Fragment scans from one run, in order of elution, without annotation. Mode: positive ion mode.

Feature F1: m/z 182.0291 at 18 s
<peak_mz>72.9374 113.9637 116.9662 130.9820 131.9742 141.9586 144.9974 156.9977 158.0168 159.0132 159.9693 160.0139</peak_mz>
<int>68 587 111 158 239 128 109 58 57 999 135 94</int>

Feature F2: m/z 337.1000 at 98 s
<peak_mz>55.0578 80.9480 83.0492 87.0443 101.0594 102.0914 116.0636 128.1067 155.0309 337.1043</peak_mz>
<int>16 22 27 24 26 82 20 32 38 999</int>

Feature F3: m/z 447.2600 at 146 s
<peak_mz>75.8937 87.0445 128.1223 177.1148 348.8904 383.4047 447.2574</peak_mz>
<int>52 58 60 119 72 72 999</int>

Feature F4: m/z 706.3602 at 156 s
<peak_mz>97.0261 139.0730 155.0681 197.1146 213.1098 214.1124 215.1260 255.1566 257.1355 271.1513 272.1553 320.1259 321.1341 322.1389 706.3552</peak_mz>
<int>46 188 269 244 641 42 45 133 151 999 66 163 294 52 241</int>

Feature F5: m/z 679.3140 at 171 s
<peak_mz>64.9778 67.9771 83.0491 90.9770 107.1187 136.9241 139.0729 155.0679 197.1144 213.1097 255.1569 257.1341 271.1516 272.1549 316.9435 320.1260 321.1335 389.4164 399.8409 440.4195 656.0135 679.3132</peak_mz>
<int>53 50 108 58 50 50 229 297 357 999 201 73 983 109 54 134 312 56 54 55 68 380</int>

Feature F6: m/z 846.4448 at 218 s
<peak_mz>69.0337 119.0856 120.0890 135.0805 281.1374 415.2121</peak_mz>
<int>41 999 70 285 62 139</int>

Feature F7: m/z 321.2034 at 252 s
<peak_mz>80.9482 128.9534 132.8904 151.0973 292.0659 302.1324 321.2034</peak_mz>
<int>115 108 60 85 61 61 999</int>

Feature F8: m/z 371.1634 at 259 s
<peak_mz>80.9479 82.9448 90.9767 115.8806 124.0868 140.0679 158.9634 216.0834 283.2646 371.1642</peak_mz>
<int>167 89 999 70 638 269 245 73 79 729</int>

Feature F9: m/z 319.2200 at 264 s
<peak_mz>55.0183 95.0850 113.0597 319.2246</peak_mz>
<int>125 44 999 576</int>

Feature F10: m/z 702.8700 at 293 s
<peak_mz>90.9767 158.9642 226.9517 362.9270 373.2347</peak_mz>
<int>545 490 999 148 41</int>

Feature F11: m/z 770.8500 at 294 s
<peak_mz>90.9767 143.0578 158.9643 226.9516 362.9247 376.9117 501.9270</peak_mz>
<int>485 43 569 999 65 40 53</int>

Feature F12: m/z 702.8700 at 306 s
<peak_mz>90.9767 158.9643 226.9518 362.9276</peak_mz>
<int>536 515 999 198</int>

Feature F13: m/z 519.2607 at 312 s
<peak_mz>57.0704 251.0463 307.1089 363.1722 419.2348 475.2978 492.4047 519.2610</peak_mz>
<int>10 38 63 107 42 23 10 999</int>

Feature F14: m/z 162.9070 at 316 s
<peak_mz>90.9767 105.0335 113.9639 116.0704 119.0735 122.0709 123.0116 131.9740 135.0023</peak_mz>
<int>192 999 244 210 43 40 91 147 84</int>

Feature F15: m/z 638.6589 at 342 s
<peak_mz>309.3257 310.3086 311.3134 327.3374 592.2571 593.5969 594.5992</peak_mz>
<int>447 999 210 265 40 175 44</int>

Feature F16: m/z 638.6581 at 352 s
<peak_mz>309.3258 310.3085 311.3142 327.3372 593.6006 594.5970</peak_mz>
<int>433 999 223 357 190 96</int>

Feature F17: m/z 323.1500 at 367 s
<peak_mz>87.0439 96.9326 101.0597 125.9706 172.0964 186.1118 323.1455</peak_mz>
<int>249 53 70 52 94 70 999</int>

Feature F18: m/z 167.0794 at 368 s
<peak_mz>87.0440 124.0869 125.0709 125.0824 125.0893 150.0657 167.0796</peak_mz>
<int>83 999 82 106 95 41 258</int>

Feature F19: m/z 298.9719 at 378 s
<peak_mz>87.0440 89.0598 90.9767 135.0026 162.9978 164.0020 184.8889 231.0964 283.1747</peak_mz>
<int>45 157 229 159 999 40 43 43 46</int>

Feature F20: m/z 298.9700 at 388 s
<peak_mz>89.0596 90.9767 135.0028 162.9978 184.8889 265.2154</peak_mz>
<int>86 221 171 999 110 45</int>

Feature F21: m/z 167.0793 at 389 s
<peak_mz>87.0441 124.0869 125.0709 125.0821 125.0904 167.0795</peak_mz>
<int>346 999 82 157 76 361</int>

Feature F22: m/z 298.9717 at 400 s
<peak_mz>89.0598 90.9767 135.0029 162.9979 184.8890 283.1751</peak_mz>
<int>78 211 181 999 114 40</int>

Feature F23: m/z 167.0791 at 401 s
<peak_mz>87.0441 124.0870 125.0711 125.0823 125.0907 167.0795</peak_mz>
<int>477 999 108 158 81 379</int>

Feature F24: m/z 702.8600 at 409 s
<peak_mz>90.9767 158.9642 226.9517 362.9273</peak_mz>
<int>511 578 999 138</int>

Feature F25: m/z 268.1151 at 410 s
<peak_mz>87.0441 90.9767 98.9842 101.0597 132.9872 158.9641 172.0968 173.1007 186.1125 187.1160 194.0785 208.0949 268.1153</peak_mz>
<int>468 666 54 627 57 188 659 68 999 123 53 56 226</int>

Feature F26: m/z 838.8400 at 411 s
<peak_mz>90.9765 92.0546 158.9642 161.9816 226.9513 277.8089 362.9280 416.2322 459.5196 484.7477</peak_mz>
<int>315 62 528 82 999 67 151 76 73 69</int>

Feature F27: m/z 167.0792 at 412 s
<peak_mz>87.0441 124.0870 125.0710 125.0823 125.0905 167.0794</peak_mz>
<int>424 999 87 124 84 333</int>

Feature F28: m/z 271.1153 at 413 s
<peak_mz>57.0701 135.0029 162.9972 203.0654 271.1165</peak_mz>
<int>43 999 262 155 538</int>

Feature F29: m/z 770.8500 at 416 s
<peak_mz>90.9766 158.9641 226.9516 362.9277 643.5593</peak_mz>
<int>440 517 999 141 48</int>

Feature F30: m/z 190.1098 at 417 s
<peak_mz>87.0441 87.9769 88.0475 104.0082 120.9871 130.0863 148.0868 190.1080</peak_mz>
<int>999 74 66 131 67 555 50 142</int>

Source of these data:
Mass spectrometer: Q Exactive
Method: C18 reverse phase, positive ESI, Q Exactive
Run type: blank
